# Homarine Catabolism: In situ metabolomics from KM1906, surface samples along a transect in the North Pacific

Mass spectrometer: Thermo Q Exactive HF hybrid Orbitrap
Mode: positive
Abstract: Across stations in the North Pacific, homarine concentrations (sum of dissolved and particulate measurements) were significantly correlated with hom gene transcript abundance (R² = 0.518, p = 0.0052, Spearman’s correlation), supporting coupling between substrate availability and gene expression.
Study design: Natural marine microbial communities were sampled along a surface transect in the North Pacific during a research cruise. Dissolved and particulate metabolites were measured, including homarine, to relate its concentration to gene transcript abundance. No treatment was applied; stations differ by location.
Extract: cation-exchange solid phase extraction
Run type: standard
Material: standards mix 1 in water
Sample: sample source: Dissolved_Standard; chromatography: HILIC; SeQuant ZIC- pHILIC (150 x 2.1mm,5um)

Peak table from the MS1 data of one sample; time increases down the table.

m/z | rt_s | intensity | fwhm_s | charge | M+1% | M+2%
300.217 | 101 | 4.2e4 | 8 | - | - | -
104.108 | 101 | 4.1e4 | 6 | - | - | -
109.102 | 101 | 3.7e4 | 23 | - | - | -
153.091 | 101 | 3.5e4 | 8 | - | - | -
186.197 | 101 | 3.2e4 | 20 | - | - | -
126.066 | 101 | 3.0e4 | 12 | - | - | -
204.123 | 101 | 2.4e4 | 10 | - | - | -
117.139 | 101 | 2.3e4 | 15 | - | - | -
126.075 | 101 | 2.3e4 | 33 | - | - | -
171.102 | 101 | 2.0e4 | 9 | - | - | -
153.077 | 101 | 1.8e4 | 83 | - | - | -
80.949 | 101 | 1.7e4 | 6 | - | - | -
143.118 | 101 | 1.7e4 | 16 | - | - | -
255.159 | 102 | 2.4e4 | 8 | - | - | -
272.186 | 102 | 1.8e4 | 7 | - | - | -
382.877 | 102 | 1.8e4 | 8 | - | - | -
262.172 | 102 | 1.7e4 | 12 | - | - | -
169.086 | 102 | 1.6e4 | 14 | - | - | -
160.133 | 103 | 8.1e4 | 9 | - | - | -
276.160 | 104 | 3.5e4 | 14 | - | - | -
141.091 | 104 | 2.0e4 | 12 | - | - | -
188.111 | 104 | 6.0e4 | 7 | - | - | -
204.087 | 104 | 5.4e4 | 6 | - | - | -
123.081 | 104 | 2.3e4 | 18 | - | - | -
172.061 | 104 | 2.1e4 | 5 | - | - | -
115.076 | 104 | 2.0e4 | 20 | - | - | -
399.892 | 104 | 1.9e4 | 7 | - | - | -
352.233 | 104 | 1.9e4 | 10 | - | - | -
294.191 | 104 | 1.7e4 | 7 | - | - | -
399.395 | 104 | 1.7e4 | 13 | - | - | -
112.062 | 105 | 9.5e4 | 19 | - | - | -
160.097 | 105 | 8.3e4 | 6 | - | - | -
147.121 | 105 | 3.6e4 | 8 | - | - | -
88.022 | 105 | 1.8e4 | 32 | - | - | -
275.278 | 105 | 1.6e4 | 9 | - | - | -
86.097 | 106 | 9.8e4 | 9 | - | - | -
178.090 | 106 | 7.7e4 | 7 | - | - | -
120.056 | 106 | 2.6e4 | 15 | - | - | -
493.328 | 106 | 1.7e4 | 94 | - | - | -
103.055 | 107 | 2.8e4 | 11 | - | - | -
106.066 | 107 | 2.0e4 | 22 | - | - | -
121.065 | 108 | 3.3e4 | 9 | - | - | -
176.092 | 108 | 2.4e4 | 7 | - | - | -
141.114 | 109 | 7.0e4 | 16 | - | - | -
304.176 | 109 | 2.2e4 | 13 | - | - | -
367.024 | 109 | 1.9e4 | 12 | - | - | -
186.149 | 109 | 1.7e4 | 12 | - | - | -
226.211 | 109 | 1.7e4 | 14 | - | - | -
85.077 | 110 | 1.1e5 | 143 | - | - | -
307.097 | 110 | 2.3e4 | 28 | - | - | -
240.171 | 110 | 1.6e4 | 37 | - | - | -
147.048 | 111 | 9.0e4 | 6 | - | - | -
476.145 | 111 | 3.6e4 | 12 | - | - | -
104.053 | 111 | 3.4e4 | 7 | - | - | -
146.081 | 111 | 2.1e4 | 7 | - | - | -
302.306 | 111 | 2.1e4 | 25 | - | - | -
227.201 | 111 | 1.7e4 | 43 | - | - | -
343.005 | 112 | 2.7e4 | 11 | - | - | -
227.316 | 112 | 2.0e4 | 29 | - | - | -
631.073 | 113 | 6.3e4 | 7 | 1 | 23 | -
587.109 | 113 | 3.3e4 | 6 | - | - | -
243.207 | 113 | 2.3e4 | 48 | - | - | -
180.126 | 113 | 2.1e4 | 5 | - | - | -
344.121 | 113 | 2.0e4 | 7 | - | - | -
383.027 | 113 | 1.9e4 | 5 | - | - | -
183.150 | 113 | 1.8e4 | 72 | - | - | -
133.032 | 114 | 9.0e4 | 7 | - | - | -
609.091 | 114 | 9.0e4 | 7 | 1 | 31 | -
210.113 | 114 | 7.9e4 | 7 | - | - | -
283.067 | 114 | 6.8e4 | 9 | - | - | -
538.119 | 114 | 5.2e4 | 10 | - | - | -
321.023 | 114 | 3.9e4 | 7 | - | - | -
431.087 | 114 | 3.7e4 | 12 | - | - | -
105.037 | 114 | 2.8e4 | 6 | - | - | -
198.128 | 114 | 2.4e4 | 10 | - | - | -
384.146 | 114 | 2.0e4 | 116 | - | - | -
61.011 | 114 | 2.0e4 | 6 | - | - | -
360.202 | 114 | 1.7e4 | 11 | - | - | -
111.117 | 116 | 2.5e4 | 8 | - | - | -
425.267 | 116 | 1.7e4 | 15 | - | - | -
349.013 | 117 | 2.1e4 | 16 | - | - | -
360.181 | 117 | 2.0e4 | 137 | - | - | -
316.285 | 117 | 1.7e4 | 18 | - | - | -
170.118 | 117 | 1.7e4 | 17 | - | - | -
137.060 | 118 | 4.2e4 | 3 | - | - | -
84.058 | 118 | 2.7e4 | 22 | - | - | -
262.238 | 118 | 2.5e4 | 11 | - | - | -
493.328 | 118 | 2.0e4 | 14 | - | - | -
154.086 | 118 | 1.8e4 | 19 | - | - | -
173.129 | 118 | 1.8e4 | 26 | - | - | -
192.160 | 118 | 7.3e4 | 8 | - | - | -
300.202 | 118 | 2.2e4 | 11 | - | - | -
294.155 | 118 | 2.0e4 | 11 | - | - | -
143.107 | 118 | 1.8e4 | 17 | - | - | -
363.088 | 118 | 1.7e4 | 18 | - | - | -
128.071 | 119 | 1.0e5 | 6 | - | - | -
150.027 | 119 | 2.6e4 | 37 | - | - | -
122.060 | 119 | 1.7e4 | 23 | - | - | -
136.076 | 120 | 1.0e5 | 10 | - | - | -
152.042 | 120 | 6.8e4 | 5 | - | - | -
